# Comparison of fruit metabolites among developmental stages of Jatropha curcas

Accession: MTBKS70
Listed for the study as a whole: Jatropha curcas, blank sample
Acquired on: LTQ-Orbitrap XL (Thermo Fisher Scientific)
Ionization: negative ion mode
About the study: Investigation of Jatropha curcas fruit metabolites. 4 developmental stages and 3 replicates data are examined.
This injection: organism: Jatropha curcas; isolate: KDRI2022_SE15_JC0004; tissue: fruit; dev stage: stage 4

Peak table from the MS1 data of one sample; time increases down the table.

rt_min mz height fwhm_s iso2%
19.36 1125.627 3.9e5 14 -
19.36 1300.181 2.4e5 14 -
19.36 933.061 2.0e5 23 -
19.36 951.179 1.5e5 14 -
19.36 646.098 1.2e5 7 -
19.36 950.953 1.1e5 13 -
19.36 1122.640 1.0e5 9 -
19.36 952.011 8.7e4 14 -
19.36 1302.188 7.5e4 16 -
19.39 431.191 1.7e5 9 -
19.39 1419.111 1.5e5 9 -
19.39 1041.068 1.3e5 15 -
19.39 453.038 1.2e5 17 -
19.39 962.061 9.9e4 10 -
19.39 1419.612 9.3e4 7 -
19.39 1049.040 9.2e4 15 -
19.39 1366.236 8.4e4 9 -
19.42 951.032 3.4e5 15 17
19.42 951.156 1.4e5 12 -
19.42 1025.375 1.1e5 12 -
19.42 970.049 8.9e4 10 -
19.42 950.931 7.9e4 10 -
19.42 951.279 7.7e4 10 -
19.45 585.017 3.3e5 15 -
19.45 865.296 3.1e5 8 -
19.45 890.195 2.3e5 18 -
19.45 951.132 2.2e5 13 -
19.45 586.015 2.1e5 15 -
19.45 1171.041 1.9e5 15 66
19.45 452.030 1.7e5 16 -
19.45 950.996 1.7e5 15 -
19.45 498.035 1.7e5 16 -
19.45 1300.683 1.2e5 13 -
19.45 509.026 1.1e5 9 -
19.45 1436.111 8.8e4 12 -
19.45 817.163 8.6e4 7 -
19.45 1127.632 8.3e4 9 -
19.45 166.998 7.9e4 20 -
19.45 621.266 7.8e4 7 -
19.48 729.259 3.8e5 8 -
19.48 300.998 1.6e5 34 -
19.48 493.522 9.3e4 17 -
19.50 585.217 7.2e5 8 -
19.50 1040.091 2.3e5 23 -
19.50 495.113 1.6e5 8 -
19.50 449.108 1.2e5 6 -
19.53 572.031 3.0e5 13 -
19.53 1145.070 2.5e5 11 34
19.53 997.077 2.3e5 15 -
19.53 553.191 2.2e5 8 -
19.53 1013.072 1.3e5 25 -
19.53 1204.637 1.1e5 13 -
19.53 363.165 9.0e4 6 -
19.53 389.181 8.9e4 6 -
19.55 467.035 6.8e5 20 -
19.55 967.068 3.2e5 13 -
19.55 664.027 3.1e5 13 -
19.55 1283.647 1.6e5 6 -
19.55 969.206 1.6e5 11 -
19.55 1037.072 1.5e5 11 -
19.55 588.036 1.4e5 11 -
19.55 563.139 1.3e5 8 -
19.55 175.025 9.3e4 9 -
19.58 1118.098 3.6e5 11 -
19.58 791.259 1.7e5 6 -
19.58 1104.386 1.5e5 8 -
19.58 1008.219 1.1e5 20 -
19.58 1109.026 1.1e5 11 -
19.58 596.024 1.0e5 13 -
19.58 577.046 9.8e4 11 -
19.58 1116.082 8.9e4 8 -
19.61 561.032 6.8e5 10 -
19.61 463.051 2.6e5 12 -
19.61 867.312 2.5e5 10 -
19.61 720.158 1.7e5 10 -
19.61 736.310 1.7e5 10 -
19.61 769.203 1.6e5 10 -
19.61 305.077 1.5e5 8 -
19.61 387.202 1.5e5 10 -
19.61 371.097 1.4e5 10 -
19.61 483.030 1.2e5 20 -
19.61 1099.110 1.2e5 11 -
19.61 607.170 1.1e5 6 -
19.61 973.077 1.1e5 13 -
19.61 423.178 9.1e4 10 -
19.63 377.181 1.2e5 7 -
19.63 1019.083 1.1e5 15 -
19.63 1125.088 9.4e4 8 -
19.63 543.243 9.2e4 8 -
19.63 261.087 9.1e4 8 -
19.63 1123.072 9.0e4 11 -
19.63 486.035 8.6e4 15 -
19.66 704.211 2.0e5 9 -
19.66 732.097 1.7e5 9 -
19.66 175.040 1.4e5 9 -
19.66 575.071 1.1e5 14 -
19.66 557.023 9.0e4 7 -
19.66 391.079 8.8e4 10 -
19.69 401.108 4.1e5 9 -
19.69 1039.088 4.1e5 23 -
19.69 1127.605 3.5e5 12 -
19.69 551.175 1.9e5 9 -
19.69 1145.113 1.8e5 15 19
19.69 344.988 1.7e5 12 -
19.69 1155.098 1.1e5 9 -
19.69 577.068 8.4e4 10 -
19.69 597.180 8.0e4 7 -
19.72 431.191 3.9e5 10 -
19.72 323.124 3.8e5 7 -
19.72 369.129 3.5e5 9 -
19.72 547.238 2.8e5 9 -
19.72 381.176 1.8e5 10 -
19.72 468.168 1.5e5 7 -
19.72 1163.079 1.1e5 14 50
19.72 1040.592 1.1e5 25 -
19.72 741.103 1.1e5 7 -
19.72 730.284 1.0e5 9 -
19.72 1476.212 9.4e4 17 48
19.72 673.033 9.0e4 14 -
19.72 1109.045 8.7e4 20 -
19.72 431.118 7.8e4 12 -
19.72 581.037 7.6e4 12 -
19.72 734.222 7.4e4 9 -
19.75 467.537 2.9e5 22 -
19.75 287.059 1.1e5 7 -
19.75 692.092 1.1e5 11 -
19.75 451.217 1.0e5 10 -
19.75 581.149 9.6e4 11 -
19.75 487.181 8.5e4 7 -
19.75 827.201 7.5e4 7 -
19.78 505.097 3.5e5 10 -
19.78 405.212 2.8e5 7 -
19.78 515.176 2.0e5 9 -
19.78 317.040 1.3e5 10 -
19.78 661.048 1.3e5 7 -
19.78 888.320 9.9e4 7 -
19.78 698.576 7.8e4 9 -
19.81 579.061 3.4e5 10 -
19.81 374.998 1.6e5 12 -
19.81 331.009 1.4e5 9 -
19.81 615.227 1.1e5 7 -
19.81 573.033 1.1e5 9 -
19.84 983.097 4.1e5 9 -
19.84 619.222 3.0e5 9 -
19.84 965.087 1.8e5 9 -
19.84 1159.129 1.5e5 10 -
19.84 159.066 7.4e4 8 -
19.87 553.191 1.6e5 13 -
19.87 657.165 1.4e5 6 -
19.87 140.011 1.2e5 8 -
19.87 435.222 9.6e4 8 -
19.87 459.149 9.6e4 10 -
19.87 563.115 7.7e4 6 -
19.87 139.003 7.5e4 13 -
19.89 402.998 5.6e5 12 64
19.89 367.066 5.3e5 6 -
19.89 912.248 3.7e5 10 10
19.89 611.160 3.4e5 8 -
19.89 219.006 1.8e5 10 -
19.89 747.176 1.6e5 6 -
19.89 388.968 1.2e5 17 -
19.89 124.016 1.0e5 10 -
19.89 751.035 1.0e5 8 -
19.89 183.032 1.0e5 10 -
19.89 626.134 9.4e4 6 -
19.89 783.108 8.6e4 8 -
19.89 647.101 7.7e4 6 -
19.89 168.006 7.4e4 12 -
19.92 559.202 1.7e5 12 -
19.92 1117.089 1.1e5 10 -
19.92 569.222 1.0e5 8 -
19.92 467.036 9.5e4 10 -
19.92 785.105 7.7e4 8 -
19.95 787.098 2.6e5 8 -
19.95 561.217 2.3e5 8 -
19.95 769.196 1.8e5 8 -
19.95 723.191 1.3e5 8 -
19.95 443.155 9.2e4 7 -
19.95 474.024 9.2e4 13 -
19.97 133.014 3.7e5 77 -
19.97 357.213 1.9e5 8 -
19.97 551.175 1.5e5 10 -
19.97 325.092 1.3e5 10 -
19.97 246.025 9.8e4 10 -
19.97 1180.434 7.9e4 38 -
20.00 911.201 3.5e5 9 -
20.00 639.155 2.4e5 12 -
20.00 863.180 1.1e5 15 -
20.00 1015.088 8.9e4 22 -
20.03 529.155 5.5e5 9 -
20.03 1001.108 3.2e5 12 24
20.03 337.150 2.5e5 9 -
20.03 638.179 2.3e5 9 -
20.03 1011.253 2.0e5 17 20
20.03 500.050 1.5e5 11 -
20.03 491.045 1.1e5 14 -
20.03 325.048 1.0e5 9 -
20.03 511.037 1.0e5 7 -
20.06 437.165 7.3e5 11 -
20.06 576.125 4.6e5 11 -
